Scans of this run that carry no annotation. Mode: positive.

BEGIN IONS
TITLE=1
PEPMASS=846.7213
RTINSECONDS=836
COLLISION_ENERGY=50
93.0449 13
110.0711 100
120.0810 39
129.1026 35
END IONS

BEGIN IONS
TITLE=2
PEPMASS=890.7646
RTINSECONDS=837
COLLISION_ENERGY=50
412.2233 36
553.3067 46
621.3451 42
654.3623 97
655.3582 45
656.3618 36
767.4452 100
768.4453 58
772.9189 38
820.4791 39
END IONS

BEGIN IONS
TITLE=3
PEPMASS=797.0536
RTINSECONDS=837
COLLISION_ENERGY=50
654.3582 75
689.5594 52
767.4442 100
768.4338 58
END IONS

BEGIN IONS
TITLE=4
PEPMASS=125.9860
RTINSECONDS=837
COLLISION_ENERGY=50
84.9594 61
102.0923 42
108.0446 100
END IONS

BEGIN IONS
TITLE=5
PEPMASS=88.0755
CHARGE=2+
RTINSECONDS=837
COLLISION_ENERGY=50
43.0178 21
44.3133 8
46.8390 8
70.0650 60
88.0756 100
131.5602 8
134.0402 8
151.4020 9
END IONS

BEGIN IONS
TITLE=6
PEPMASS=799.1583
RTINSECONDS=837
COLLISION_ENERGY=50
633.1348 76
768.1568 100
END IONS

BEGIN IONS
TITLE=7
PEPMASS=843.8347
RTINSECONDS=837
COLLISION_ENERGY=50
841.6106 100
END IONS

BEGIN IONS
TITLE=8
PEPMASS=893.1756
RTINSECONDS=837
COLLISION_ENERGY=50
448.1735 100
END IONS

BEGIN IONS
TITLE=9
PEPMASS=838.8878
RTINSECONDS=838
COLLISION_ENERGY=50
91.9699 62
110.0708 100
120.0807 91
150.8972 50
171.9006 66
END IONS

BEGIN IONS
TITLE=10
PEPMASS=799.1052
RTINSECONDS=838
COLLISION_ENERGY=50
792.1123 100
END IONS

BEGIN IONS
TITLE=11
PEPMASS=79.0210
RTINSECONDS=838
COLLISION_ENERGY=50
63.9979 19
79.0212 100
END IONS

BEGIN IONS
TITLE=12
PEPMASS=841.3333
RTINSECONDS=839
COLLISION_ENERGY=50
467.1901 39
524.2420 49
553.3079 54
607.3442 32
621.3395 34
637.3255 46
654.3621 100
655.3619 54
767.4442 86
772.9264 40
END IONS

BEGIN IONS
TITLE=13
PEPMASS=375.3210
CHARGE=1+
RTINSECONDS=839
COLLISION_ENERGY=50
63.1516 88
71.3023 78
77.1877 79
83.1618 75
94.7481 74
102.7443 100
110.1828 78
117.3791 82
218.1193 79
277.8258 78
END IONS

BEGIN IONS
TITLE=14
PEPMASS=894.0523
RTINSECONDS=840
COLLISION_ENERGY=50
528.4612 99
884.4680 100
END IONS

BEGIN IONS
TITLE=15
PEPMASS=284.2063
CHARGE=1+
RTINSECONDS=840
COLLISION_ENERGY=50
55.6928 100
107.2908 95
132.5946 88
148.6815 93
177.0765 89
END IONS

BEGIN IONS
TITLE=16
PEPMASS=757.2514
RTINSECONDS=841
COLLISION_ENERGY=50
417.7970 100
746.3493 100
END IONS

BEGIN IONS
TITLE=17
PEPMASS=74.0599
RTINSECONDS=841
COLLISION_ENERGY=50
46.0651 100
74.0603 7
END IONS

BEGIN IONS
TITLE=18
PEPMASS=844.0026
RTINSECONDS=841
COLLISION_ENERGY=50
414.7536 87
591.0686 87
680.5477 100
END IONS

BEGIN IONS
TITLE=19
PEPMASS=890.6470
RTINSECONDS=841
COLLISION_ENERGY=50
400.1607 30
466.2760 28
553.3080 37
654.3618 88
767.4443 100
768.4423 40
772.4266 49
808.4379 33
820.4736 39
826.9181 31
END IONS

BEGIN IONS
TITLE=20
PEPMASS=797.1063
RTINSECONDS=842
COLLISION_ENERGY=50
589.8276 41
636.8404 45
654.3625 83
663.6130 57
767.4527 100
781.4141 45
END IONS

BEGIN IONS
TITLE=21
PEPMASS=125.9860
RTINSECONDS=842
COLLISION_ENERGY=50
42.5143 41
43.1576 46
51.7991 40
58.9855 43
75.5520 42
79.2689 49
84.9600 44
108.0443 100
END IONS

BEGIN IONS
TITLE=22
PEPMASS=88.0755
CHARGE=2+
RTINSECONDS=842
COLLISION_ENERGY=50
43.0179 26
70.0651 44
88.0757 100
108.4953 9
114.4857 8
END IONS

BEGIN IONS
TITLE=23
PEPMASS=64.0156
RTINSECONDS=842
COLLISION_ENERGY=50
49.2831 87
56.9785 95
62.2634 100
END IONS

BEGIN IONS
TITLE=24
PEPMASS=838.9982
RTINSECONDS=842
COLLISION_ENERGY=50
110.0717 100
120.0804 56
169.1829 36
398.7073 39
END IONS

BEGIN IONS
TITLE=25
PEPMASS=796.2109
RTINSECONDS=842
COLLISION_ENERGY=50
84.0806 94
86.0964 35
110.0715 100
120.0805 29
129.1017 41
315.1923 27
436.3995 28
END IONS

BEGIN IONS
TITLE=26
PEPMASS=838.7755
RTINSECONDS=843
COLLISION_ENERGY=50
110.0714 100
120.8443 59
167.1436 47
181.0134 56
END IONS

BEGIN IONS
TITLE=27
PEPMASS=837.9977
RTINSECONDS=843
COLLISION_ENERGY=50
171.2146 82
322.7447 93
455.2874 83
477.8677 100
616.6160 80
667.5452 89
END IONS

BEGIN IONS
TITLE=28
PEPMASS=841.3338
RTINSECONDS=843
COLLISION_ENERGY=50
445.2088 34
524.2455 32
553.3101 65
654.3588 100
655.3581 57
737.4017 34
749.4402 47
767.4484 77
768.4529 41
772.4328 37
END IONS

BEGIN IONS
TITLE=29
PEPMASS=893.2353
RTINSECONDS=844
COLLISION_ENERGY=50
767.4584 100
END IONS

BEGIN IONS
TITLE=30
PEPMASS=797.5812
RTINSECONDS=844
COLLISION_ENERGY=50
654.3584 79
767.4496 100
END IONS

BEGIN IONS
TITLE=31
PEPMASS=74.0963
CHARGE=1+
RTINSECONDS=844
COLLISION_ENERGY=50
46.0650 11
74.0964 100
END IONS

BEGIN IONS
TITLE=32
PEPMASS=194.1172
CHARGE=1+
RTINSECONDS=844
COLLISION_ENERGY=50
58.0652 28
107.0494 20
135.0439 100
176.0706 11
194.1172 52
END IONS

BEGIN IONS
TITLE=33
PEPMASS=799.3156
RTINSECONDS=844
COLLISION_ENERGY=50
544.2811 89
654.3625 100
END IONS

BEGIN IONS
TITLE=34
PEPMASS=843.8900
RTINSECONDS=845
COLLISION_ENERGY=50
541.7407 69
841.0024 100
END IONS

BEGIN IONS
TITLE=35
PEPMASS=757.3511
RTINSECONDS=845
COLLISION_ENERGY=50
467.1884 100
627.3300 88
END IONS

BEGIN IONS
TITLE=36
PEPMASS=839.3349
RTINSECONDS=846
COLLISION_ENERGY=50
94.3208 41
110.0713 100
120.0810 68
156.6052 43
192.6506 45
266.6500 40
516.5609 40
END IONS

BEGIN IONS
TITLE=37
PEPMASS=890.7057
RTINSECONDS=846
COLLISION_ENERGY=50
441.1957 31
524.2418 32
553.3107 50
654.3604 93
655.3611 55
749.4431 34
767.4485 100
768.4452 33
831.1265 32
866.5031 39
END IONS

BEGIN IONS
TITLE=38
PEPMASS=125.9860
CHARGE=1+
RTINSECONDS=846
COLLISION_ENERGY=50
58.0545 49
84.9596 73
108.0443 100
123.0001 40
END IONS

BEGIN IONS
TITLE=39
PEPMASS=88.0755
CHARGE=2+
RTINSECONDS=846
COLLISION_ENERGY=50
43.0179 23
48.9071 9
52.1209 8
69.2498 8
70.0651 60
71.0493 11
88.0756 100
92.8226 8
125.8014 8
154.6890 8
END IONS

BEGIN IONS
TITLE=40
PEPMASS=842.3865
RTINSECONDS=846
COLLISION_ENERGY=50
700.3714 95
809.0807 100
END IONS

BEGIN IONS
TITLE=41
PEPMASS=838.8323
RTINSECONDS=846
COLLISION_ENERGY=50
95.0616 37
107.0483 30
110.0713 100
111.8477 33
129.1026 52
160.0073 29
END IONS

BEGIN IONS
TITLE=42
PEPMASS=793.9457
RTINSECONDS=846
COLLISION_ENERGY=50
94.5026 54
228.4267 100
287.4671 50
308.5503 49
END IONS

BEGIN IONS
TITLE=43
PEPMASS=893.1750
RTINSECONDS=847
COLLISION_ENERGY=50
615.5017 65
767.4514 94
772.4297 100
END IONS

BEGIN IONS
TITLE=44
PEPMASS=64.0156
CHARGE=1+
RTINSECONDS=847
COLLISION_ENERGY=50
51.6829 90
57.9441 100
END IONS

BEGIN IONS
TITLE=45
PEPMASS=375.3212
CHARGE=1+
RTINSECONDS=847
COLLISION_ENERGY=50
65.0202 84
104.0319 100
141.0214 86
265.2913 89
308.6745 92
END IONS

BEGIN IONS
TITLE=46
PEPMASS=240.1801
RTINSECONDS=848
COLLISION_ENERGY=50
51.5246 68
69.4209 75
185.3555 69
228.4326 100
END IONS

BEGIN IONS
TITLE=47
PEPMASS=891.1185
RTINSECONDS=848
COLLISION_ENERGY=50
553.3127 23
554.3068 21
654.3529 100
655.3726 20
693.3781 22
749.4429 35
767.4486 66
768.4476 39
808.4310 26
820.4754 22
END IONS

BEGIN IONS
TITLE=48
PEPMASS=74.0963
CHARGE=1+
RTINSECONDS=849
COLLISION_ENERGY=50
46.0651 10
74.0964 100
END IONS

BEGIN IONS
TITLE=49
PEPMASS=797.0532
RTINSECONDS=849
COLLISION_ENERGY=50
538.2186 64
654.3598 89
679.3463 55
693.3933 55
767.4371 100
END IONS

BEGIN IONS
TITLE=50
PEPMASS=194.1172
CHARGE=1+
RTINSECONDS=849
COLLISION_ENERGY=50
58.0653 44
107.0486 19
135.0439 100
194.1174 65
END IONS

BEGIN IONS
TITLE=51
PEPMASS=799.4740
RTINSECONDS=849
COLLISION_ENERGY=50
799.1646 91
829.7488 100
1149.9835 63
2135.4941 60
END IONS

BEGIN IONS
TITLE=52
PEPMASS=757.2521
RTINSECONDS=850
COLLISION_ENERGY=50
747.5925 72
752.1213 100
754.2068 74
END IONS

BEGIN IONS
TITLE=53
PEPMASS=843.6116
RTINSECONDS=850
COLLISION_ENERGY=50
641.8244 96
792.3293 100
END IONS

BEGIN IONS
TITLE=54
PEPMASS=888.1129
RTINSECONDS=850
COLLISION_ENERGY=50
110.0715 100
129.1021 48
146.9276 48
161.8641 43
337.0146 44
365.1657 48
480.1392 42
END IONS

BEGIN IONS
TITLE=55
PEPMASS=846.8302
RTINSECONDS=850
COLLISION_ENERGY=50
878.0989 92
1591.2931 83
1749.6239 89
2559.8899 100
END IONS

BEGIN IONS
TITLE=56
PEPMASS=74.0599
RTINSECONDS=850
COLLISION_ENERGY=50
46.0651 100
74.0603 7
END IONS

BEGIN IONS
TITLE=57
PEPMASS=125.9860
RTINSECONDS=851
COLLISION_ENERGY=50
76.2227 59
78.8050 58
81.6647 49
89.5371 55
108.0441 100
END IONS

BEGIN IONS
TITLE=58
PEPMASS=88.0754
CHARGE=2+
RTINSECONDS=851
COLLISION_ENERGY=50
43.0179 20
48.1217 8
70.0652 61
71.0494 9
73.4474 10
88.0756 100
150.1127 8
150.8300 8
END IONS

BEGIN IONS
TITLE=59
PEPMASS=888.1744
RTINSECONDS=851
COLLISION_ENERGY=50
110.0715 100
116.8407 82
541.4257 86
839.9084 92
END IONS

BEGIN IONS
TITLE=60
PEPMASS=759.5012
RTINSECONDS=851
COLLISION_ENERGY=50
464.3614 100
END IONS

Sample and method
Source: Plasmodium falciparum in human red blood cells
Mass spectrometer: Thermo Orbitrap Exploris 240
Sample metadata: strain: PfD7-GFP; dose: 41 µM; material: red blood cells; health: infected; time: 12 h; chromatography: HILIC; Atlantis Premier BEH Z-HILIC (100 x 2.1mm, 1.7um)
Project: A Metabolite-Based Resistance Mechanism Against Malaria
